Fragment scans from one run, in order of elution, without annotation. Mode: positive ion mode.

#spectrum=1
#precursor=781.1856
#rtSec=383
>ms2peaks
184.073=100;
356.068=5;
371.101=5;
373.101=5;
781.184=43
END

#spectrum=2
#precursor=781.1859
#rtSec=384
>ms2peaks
184.072=100;
185.077=5;
371.105=6;
372.107=7;
781.188=59
END

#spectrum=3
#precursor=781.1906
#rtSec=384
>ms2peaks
184.073=100;
356.075=5;
371.098=6;
372.102=4;
781.184=32
END

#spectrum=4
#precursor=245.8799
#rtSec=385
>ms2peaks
124.051=7;
124.086=100;
125.095=8;
144.053=7;
165.116=12;
234.889=5
END

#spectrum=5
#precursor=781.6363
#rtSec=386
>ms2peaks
184.072=100;
722.541=5
END

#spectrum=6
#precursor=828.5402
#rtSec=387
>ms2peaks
146.980=18;
184.073=100;
207.947=15;
225.882=14;
262.832=15;
278.827=17;
284.820=23;
294.944=15;
295.965=14;
315.220=14;
352.319=13;
369.358=16;
385.890=18;
496.822=13;
501.078=15;
513.253=15;
615.478=17;
617.760=14;
629.549=16;
645.495=56;
646.487=22;
668.304=15;
712.528=16;
769.474=43;
770.477=30;
775.521=28;
824.644=61;
825.662=21
END

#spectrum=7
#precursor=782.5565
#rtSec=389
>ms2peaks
184.072=100;
185.076=7;
598.546=5;
782.567=19
END

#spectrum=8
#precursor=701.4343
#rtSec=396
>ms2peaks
123.053=8;
138.901=6;
184.074=100;
185.075=6;
190.900=6;
228.952=6;
264.260=5;
271.947=6;
312.306=7;
333.208=8;
334.836=5;
337.271=7;
339.284=5;
340.286=6;
366.942=5;
379.206=7;
407.149=5;
425.082=5;
511.298=9;
559.498=6;
583.417=5;
621.108=6;
640.327=6;
647.547=6;
648.568=5;
663.494=7;
665.490=5;
698.652=6
END

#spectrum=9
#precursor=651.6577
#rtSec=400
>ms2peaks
80.948=5;
141.129=5;
162.902=4;
190.905=6;
238.859=5;
252.269=14;
264.268=100;
265.266=12;
282.283=17;
614.649=9;
632.543=8;
632.633=52;
633.639=24;
634.651=7;
648.576=8
END

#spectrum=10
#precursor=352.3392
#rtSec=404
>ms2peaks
80.943=11;
85.047=10;
87.062=10;
91.057=14;
97.100=7;
99.065=9;
105.070=9;
107.964=6;
145.103=39;
155.107=13;
157.138=11;
203.183=10;
213.990=11;
234.138=10;
249.144=6;
263.199=6;
288.852=6;
292.154=6;
311.046=10;
311.312=7;
312.298=9;
322.177=9;
326.907=11;
329.325=100;
330.327=45;
347.344=11;
350.191=7;
352.338=57
END

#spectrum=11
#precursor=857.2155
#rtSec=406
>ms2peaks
164.989=7;
184.072=8;
198.994=9;
222.976=11;
239.091=6;
269.073=8;
305.906=7;
311.027=6;
318.972=8;
331.796=8;
349.830=8;
353.732=10;
353.826=9;
356.061=9;
373.086=7;
447.117=13;
533.449=7;
662.855=6;
687.583=8;
724.241=8;
742.570=8;
745.497=8;
785.520=6;
804.566=7;
817.249=7;
854.585=8;
855.204=100;
855.473=6
END

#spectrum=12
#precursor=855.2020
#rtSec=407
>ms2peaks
133.985=5;
216.916=5;
222.981=4;
223.066=7;
224.061=7;
262.849=5;
266.999=6;
281.051=15;
297.050=5;
298.078=5;
299.066=17;
342.028=7;
355.066=13;
356.070=15;
357.064=6;
358.821=9;
359.059=6;
371.103=21;
372.101=15;
373.094=12;
429.089=18;
430.083=8;
445.118=6;
446.119=11;
520.150=5;
581.132=4;
853.261=5;
855.206=100
END

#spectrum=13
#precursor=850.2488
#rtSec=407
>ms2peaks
148.068=9;
184.075=15;
185.078=10;
223.062=9;
281.054=23;
282.056=12;
283.023=10;
285.011=14;
299.057=11;
341.015=9;
343.008=9;
355.067=57;
356.070=43;
357.065=21;
358.063=10;
359.023=16;
371.103=100;
372.104=28;
373.098=10;
429.093=17;
430.099=11;
445.108=19;
445.165=10;
446.124=14;
447.120=20;
534.053=9;
754.527=10;
846.646=10
END

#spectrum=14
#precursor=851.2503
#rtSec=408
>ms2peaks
167.055=24;
184.073=22;
223.072=36;
281.044=27;
297.084=40;
299.056=42;
319.154=16;
341.024=33;
341.739=20;
343.019=19;
355.067=100;
356.071=28;
357.069=26;
359.028=45;
365.136=16;
371.096=81;
372.109=31;
373.097=72;
374.102=32;
429.085=63;
431.086=33;
445.122=81;
446.121=27;
447.104=20;
503.098=36;
516.657=19;
577.150=17;
784.585=19
END

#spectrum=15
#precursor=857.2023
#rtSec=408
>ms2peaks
190.905=5;
251.127=5;
284.028=5;
356.074=10;
357.062=9;
358.061=4;
368.996=5;
374.116=8;
381.309=5;
432.081=4;
458.872=5;
486.916=5;
522.877=5;
548.298=4;
572.343=5;
617.650=5;
621.485=6;
677.550=5;
687.573=11;
722.781=5;
739.405=5;
772.439=6;
795.513=6;
841.483=5;
854.467=4;
855.209=100;
855.444=5;
857.207=62
END

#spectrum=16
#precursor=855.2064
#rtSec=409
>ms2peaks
184.076=14;
192.067=10;
225.058=10;
235.035=8;
285.005=9;
297.086=14;
300.062=9;
342.763=9;
343.010=11;
355.063=13;
357.061=11;
371.097=16;
372.118=8;
373.098=11;
375.106=10;
380.807=13;
429.093=10;
430.093=25;
463.702=10;
521.779=8;
528.013=8;
560.661=8;
609.342=8;
672.619=13;
687.569=9;
706.029=8;
853.348=9;
855.203=100
END

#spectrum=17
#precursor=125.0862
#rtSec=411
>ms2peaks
80.283=39;
81.564=39;
83.059=100;
98.385=47
END

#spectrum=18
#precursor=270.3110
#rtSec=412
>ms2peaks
149.095=100;
186.223=67
END

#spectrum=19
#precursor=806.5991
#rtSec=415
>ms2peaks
146.980=4;
184.073=100;
184.103=6;
198.867=5;
215.182=5;
277.952=4;
420.915=4;
477.743=6;
507.724=4;
559.262=5;
575.786=6;
590.797=4;
603.557=4;
621.517=5;
622.486=6;
645.469=5;
659.503=4;
687.571=7;
749.531=4;
751.502=5;
764.474=6;
804.542=18
END

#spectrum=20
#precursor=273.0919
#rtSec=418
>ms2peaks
161.956=33;
170.948=36;
254.250=48;
256.259=64;
271.319=100
END

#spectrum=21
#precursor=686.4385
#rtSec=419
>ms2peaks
122.992=13;
158.969=16;
184.076=26;
208.130=15;
254.828=11;
285.035=13;
317.216=26;
319.226=11;
327.918=15;
347.140=13;
348.896=11;
349.265=18;
375.250=15;
438.887=12;
449.244=26;
468.716=12;
475.383=12;
503.415=13;
503.786=13;
519.266=13;
563.647=12;
601.094=11;
623.521=14;
625.547=14;
646.315=15;
671.561=13;
683.429=12;
686.438=100
END

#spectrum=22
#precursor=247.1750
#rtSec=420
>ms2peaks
80.947=9;
118.969=8;
124.086=100;
125.061=6;
125.089=10;
126.088=7;
148.085=10;
165.113=6;
206.144=8;
222.861=5
END

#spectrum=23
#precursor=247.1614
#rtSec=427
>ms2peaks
80.948=12;
124.086=100;
206.143=5
END

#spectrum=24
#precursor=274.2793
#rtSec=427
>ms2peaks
80.946=59;
132.984=100
END

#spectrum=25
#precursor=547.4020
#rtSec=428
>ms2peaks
106.966=26;
154.871=40;
190.900=100;
192.905=32;
208.892=31;
212.777=38;
226.948=23;
243.941=28;
305.144=62;
307.025=35;
315.189=30;
323.151=37;
325.149=29;
331.942=30;
364.869=26;
371.910=40;
380.205=20;
380.699=29;
380.780=38;
384.209=18;
415.107=32;
435.273=27;
464.999=25;
496.361=24;
505.030=26;
523.122=27;
545.367=19;
545.410=26
END

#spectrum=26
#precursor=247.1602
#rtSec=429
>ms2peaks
76.951=6;
80.945=22;
124.086=100;
125.081=7;
148.085=6;
165.115=8;
189.113=5;
207.089=5;
207.145=10
END

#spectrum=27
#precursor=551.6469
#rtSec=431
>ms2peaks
80.946=89;
107.964=42;
118.973=39;
142.934=54;
174.052=45;
213.994=38;
216.925=100;
219.063=54;
275.944=35;
296.332=30;
298.345=39;
298.849=41;
301.800=38;
304.975=57;
321.940=41;
328.841=39;
328.910=32;
351.049=59;
364.845=35;
370.786=35;
370.991=53;
393.687=55;
402.111=51;
482.306=30;
492.216=32;
493.232=32;
514.969=35;
549.421=38
END

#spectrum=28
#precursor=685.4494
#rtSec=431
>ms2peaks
135.000=52;
187.985=48;
208.906=59;
209.055=62;
226.096=58;
232.819=45;
239.104=52;
311.937=50;
317.209=45;
334.843=52;
337.996=45;
345.002=44;
349.917=52;
355.046=47;
359.020=77;
438.205=44;
446.964=53;
477.786=62;
525.115=48;
529.034=44;
546.753=61;
556.781=58;
569.390=74;
593.274=44;
601.002=100;
602.904=62;
643.338=89;
682.636=47
END

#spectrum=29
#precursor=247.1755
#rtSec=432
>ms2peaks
80.948=27;
124.087=100;
125.072=8;
125.086=5;
125.893=5;
129.936=8;
134.955=7;
148.088=17;
165.111=12;
181.991=6;
189.120=7
END

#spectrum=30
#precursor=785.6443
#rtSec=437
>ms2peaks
123.092=4;
184.073=100;
185.076=12;
186.076=6;
217.189=4;
324.940=4;
502.921=4;
599.556=4;
782.592=5;
783.598=8;
783.632=7
END

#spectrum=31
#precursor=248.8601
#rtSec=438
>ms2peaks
80.946=14;
82.942=17;
124.087=100;
125.087=10;
146.093=5;
148.088=5;
190.113=4;
206.137=4;
247.165=17
END

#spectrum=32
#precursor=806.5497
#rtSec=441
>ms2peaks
123.127=5;
125.001=4;
146.981=10;
184.073=100;
184.887=5;
185.071=9;
400.838=6;
505.858=5;
622.485=5;
625.518=7;
745.483=6;
750.505=5;
804.485=4;
804.560=11
END

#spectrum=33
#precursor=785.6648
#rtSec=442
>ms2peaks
184.072=100;
185.075=11;
598.548=4;
722.552=6;
782.576=14;
783.574=11
END

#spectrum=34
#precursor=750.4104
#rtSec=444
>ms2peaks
106.944=10;
182.889=9;
184.074=37;
189.162=12;
221.194=9;
228.859=10;
243.941=11;
243.978=11;
277.236=9;
314.907=11;
331.146=25;
333.062=9;
466.238=12;
480.902=9;
502.652=9;
512.941=11;
609.542=10;
615.005=9;
631.447=10;
693.336=11;
705.363=9;
708.250=14;
709.378=100;
710.130=10;
710.382=49;
711.388=35;
712.385=33;
746.617=10
END

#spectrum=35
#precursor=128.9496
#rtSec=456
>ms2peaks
88.902=5;
89.937=5;
97.014=10;
114.950=7;
118.944=22;
128.950=100
END

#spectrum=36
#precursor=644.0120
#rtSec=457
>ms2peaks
115.959=10;
138.050=10;
172.860=10;
173.002=7;
175.959=7;
182.052=12;
193.961=9;
203.851=6;
257.819=5;
268.832=12;
297.781=8;
318.791=13;
336.864=8;
354.835=7;
381.793=5;
411.690=5;
417.350=9;
510.527=7;
536.701=8;
572.250=5;
576.761=9;
597.698=7;
617.144=8;
644.012=100
END

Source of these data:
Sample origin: Homo sapiens
Instrument: maXis
Preparation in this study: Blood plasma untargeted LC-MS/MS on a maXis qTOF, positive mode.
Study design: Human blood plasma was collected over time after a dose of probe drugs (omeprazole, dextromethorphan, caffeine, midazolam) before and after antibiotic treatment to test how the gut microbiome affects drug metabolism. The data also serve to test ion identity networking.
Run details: time: 240 min after dosing; method: LC-MS/MS positive mode maXis; treatment: probe drugs (omeprazole, dextromethorphan, caffeine, midazolam); clinical group: after antibiotics; material: blood plasma
Dataset: INN - Drug Metabolism Blood
MassIVE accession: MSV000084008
